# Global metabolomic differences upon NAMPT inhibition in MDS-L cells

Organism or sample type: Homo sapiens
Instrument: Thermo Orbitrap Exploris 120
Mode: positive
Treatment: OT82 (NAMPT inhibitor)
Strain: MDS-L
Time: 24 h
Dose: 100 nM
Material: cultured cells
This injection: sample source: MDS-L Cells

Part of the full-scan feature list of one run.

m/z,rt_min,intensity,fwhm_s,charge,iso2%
432.238,2.17,2.8e7,2,1,4
846.443,2.17,4.1e6,1,1,15
281.138,2.17,1.4e6,2,1,-
124.087,2.17,1.3e6,2,-,-
235.069,2.17,1.1e6,1,2,-
442.171,2.17,1.1e6,1,2,-
531.274,2.17,1.1e6,1,1,-
505.181,2.17,9.6e5,2,1,-
397.201,2.17,6.3e5,1,-,-
119.084,2.17,5.7e5,2,-,-
255.582,2.17,1.6e6,2,2,-
276.096,2.17,5.2e5,2,2,-
746.536,2.18,4.9e6,2,1,16
400.342,2.18,9.5e5,2,1,-
332.331,2.18,7.2e8,2,1,3
91.054,2.18,3.7e6,2,1,-
240.269,2.18,5.1e5,3,1,-
179.107,2.20,1.2e6,1,1,-
113.071,2.20,5.5e5,1,-,-
110.020,2.22,5.7e6,8,-,-
182.985,2.22,1.3e6,28,1,-
307.188,2.25,2.7e6,2,1,-
89.507,2.25,1.5e6,7,-,-
124.087,2.25,7.6e5,1,-,-
113.071,2.25,5.4e5,1,-,-
111.020,2.26,1.2e6,6,-,-
326.378,2.26,7.4e5,2,1,-
414.241,2.26,4.9e5,1,-,-
195.102,2.27,5.9e6,1,1,1
167.070,2.27,1.5e6,1,1,-
442.259,2.33,1.1e6,2,1,4
85.076,2.34,5.5e5,1,-,-
267.172,2.35,2.1e7,1,1,-
289.154,2.35,8.3e6,1,1,1
312.230,2.35,6.6e6,2,1,1
211.109,2.35,1.1e6,1,1,-
330.181,2.35,9.2e5,1,1,-
89.507,2.36,4.9e5,1,-,-
360.362,2.38,1.8e8,4,1,4
335.219,2.38,1.3e6,2,1,-
395.363,2.38,1.2e6,1,1,-
417.345,2.38,8.3e5,2,1,-
91.054,2.38,6.3e5,4,1,-
421.233,2.39,5.7e5,2,1,-
81.045,2.43,2.6e6,95,-,-
124.087,2.43,9.8e5,1,1,-
113.071,2.43,8.8e5,1,-,-
83.061,2.43,8.7e5,1,-,-
99.055,2.43,7.0e5,1,-,-
113.071,2.46,7.2e5,1,1,-
83.061,2.46,5.7e5,1,-,-
485.113,2.56,6.2e5,2,1,21
85.076,2.56,6.5e5,3,-,-
682.364,2.62,3.1e6,2,1,8
659.288,2.62,3.0e6,2,1,7
654.333,2.62,1.9e6,2,1,7
637.306,2.62,1.2e6,2,1,8
556.442,2.62,4.9e5,2,1,6
512.416,2.63,8.5e5,2,1,4
517.371,2.63,6.9e5,2,1,4
85.076,2.63,5.3e5,2,1,-
113.071,2.63,5.1e5,3,-,-
83.061,2.63,4.9e5,1,-,-
124.087,2.63,5.7e5,3,-,-
473.345,2.64,1.2e6,3,1,4
468.390,2.64,9.9e5,2,1,4
424.363,2.65,6.9e5,3,1,4
576.332,2.65,3.7e6,2,1,8
553.257,2.65,9.7e5,2,1,8
429.319,2.65,2.0e6,2,1,3
385.293,2.66,1.4e6,2,1,3
408.369,2.66,7.5e5,2,1,3
380.337,2.66,6.2e5,2,1,3
341.266,2.67,9.0e5,3,1,2
364.342,2.67,5.3e5,3,1,-
388.394,2.75,1.1e6,5,1,4
85.076,2.76,5.0e5,2,-,-
482.405,2.79,7.5e5,3,1,4
526.432,2.79,5.7e5,3,1,-
487.361,2.79,9.0e5,3,1,4
443.335,2.79,1.7e6,3,-,-
438.379,2.80,5.6e5,3,1,4
422.384,2.81,7.8e5,4,1,3
394.353,2.81,6.8e5,4,1,-
399.308,2.81,1.5e6,4,1,3
378.358,2.81,8.5e5,4,1,3
80.050,2.82,2.2e6,94,-,-
355.282,2.82,1.2e6,4,1,-
559.132,2.84,1.1e6,2,1,26
85.076,2.88,6.9e5,3,-,-
113.071,2.88,5.2e5,3,-,-
85.076,3.03,5.7e5,5,1,-
85.076,3.12,7.6e5,2,-,-
85.076,3.24,6.6e5,3,-,-
633.151,3.27,7.8e5,2,1,35
113.071,3.28,5.1e5,4,-,-
99.055,3.29,6.1e5,1,-,-
85.076,3.32,6.0e5,1,-,-
666.369,3.45,1.1e6,3,1,8
643.293,3.45,1.0e6,3,1,8
85.076,3.45,5.9e5,1,-,-
537.166,3.49,2.9e6,8,-,-
610.185,3.49,7.4e5,14,1,31
539.163,3.49,5.2e5,8,-,-
564.197,3.51,1.4e6,9,1,-
541.121,3.52,9.2e5,9,1,25
536.166,3.54,5.9e6,8,-,-
538.163,3.54,1.7e6,8,-,-
99.055,3.59,6.7e5,1,-,-
85.076,3.59,6.0e5,1,-,-
83.061,3.59,4.9e5,1,1,-
113.071,3.59,6.5e5,2,1,-
85.076,3.61,9.4e5,1,-,-
99.055,3.61,6.9e5,1,-,-
83.061,3.61,6.2e5,1,-,-
113.071,3.61,5.7e5,1,-,-
99.055,3.65,5.9e5,1,-,-
85.076,3.65,5.3e5,1,-,-
708.512,3.69,5.5e5,8,-,-
99.055,3.70,6.1e5,1,1,-
85.076,3.70,5.6e5,4,-,-
99.055,3.72,4.9e5,1,-,-
391.284,3.74,5.9e5,4,1,-
413.266,3.74,2.6e6,4,1,3
85.076,3.75,7.7e5,1,-,-
226.951,3.77,1.4e7,2,1,1
158.964,3.77,3.0e6,3,1,-
425.215,3.77,2.1e6,3,1,3
294.939,3.77,1.7e6,2,1,2
540.890,3.77,5.6e5,2,-,-
74.096,3.78,6.8e6,3,1,-
90.977,3.78,6.2e6,2,1,-
430.914,3.78,4.6e6,2,1,2
362.926,3.78,4.1e6,2,1,-
498.902,3.78,3.1e6,2,1,3
566.889,3.78,2.2e6,2,1,3
634.877,3.78,1.6e6,2,1,4
702.864,3.78,1.5e6,2,1,4
770.851,3.78,9.6e5,1,1,-
838.839,3.78,8.3e5,1,1,6
216.923,3.78,5.6e5,3,-,-
906.826,3.78,5.2e5,1,-,-
608.877,3.78,5.0e5,2,1,-
124.087,3.78,1.0e6,2,-,-
144.982,3.79,1.6e7,2,1,50
247.167,3.79,1.4e7,1,1,1
145.170,3.79,9.4e6,1,1,-
102.128,3.79,7.4e6,1,1,-
100.112,3.79,3.4e6,1,1,-
117.139,3.79,2.1e6,1,-,-
214.228,3.79,1.1e6,1,-,-
121.966,3.79,7.4e5,2,-,-
241.204,3.79,5.7e5,1,-,-
130.159,3.79,5.7e5,5,1,-
173.201,3.79,4.0e6,1,1,-
171.186,3.79,2.1e6,1,1,-
306.895,3.79,1.4e6,1,-,-
230.140,3.79,1.3e6,1,-,-
201.233,3.79,1.1e6,1,-,-
238.907,3.79,9.9e5,1,-,-
167.154,3.79,5.2e5,1,-,-
91.505,3.79,1.3e7,2,-,-
143.959,3.79,5.3e6,2,-,-
151.035,3.79,1.9e6,2,1,10
332.916,3.79,1.8e6,1,-,-
291.890,3.79,1.8e6,1,-,-
334.912,3.79,1.6e6,1,-,-
73.532,3.79,1.4e6,2,-,-
293.885,3.79,1.2e6,1,-,-
95.044,3.79,1.0e6,2,-,-
163.965,3.79,9.1e5,2,-,-
68.993,3.79,8.7e5,1,-,-
83.536,3.79,7.4e5,2,-,-
125.972,3.79,4.9e5,2,-,-
111.020,3.80,2.8e8,2,-,-
112.018,3.80,1.1e8,2,-,-
99.512,3.80,6.2e7,2,-,-
184.986,3.80,5.4e7,2,1,41
90.507,3.80,3.4e7,2,-,-
131.534,3.80,3.3e7,2,-,-
139.988,3.80,2.4e7,2,1,40
100.510,3.80,2.4e7,2,-,-
111.522,3.80,2.3e7,2,-,-
207.018,3.80,2.0e7,2,1,37
113.017,3.80,1.6e7,2,-,-
80.050,3.80,1.5e7,1,1,-
111.519,3.80,1.2e7,1,-,-
132.531,3.80,1.1e7,2,-,-
94.045,3.80,1.0e7,1,-,-
112.520,3.80,9.4e6,2,-,-
165.991,3.80,7.8e6,2,1,39
156.991,3.80,6.4e6,2,1,42
140.996,3.80,6.2e6,2,-,-
115.964,3.80,5.4e6,1,-,-
184.002,3.80,5.2e6,2,1,32
82.537,3.80,4.8e6,2,-,-
112.518,3.80,4.8e6,1,-,-
100.014,3.80,4.0e6,1,-,-
100.011,3.80,4.0e6,1,-,-
114.017,3.80,3.7e6,2,-,-
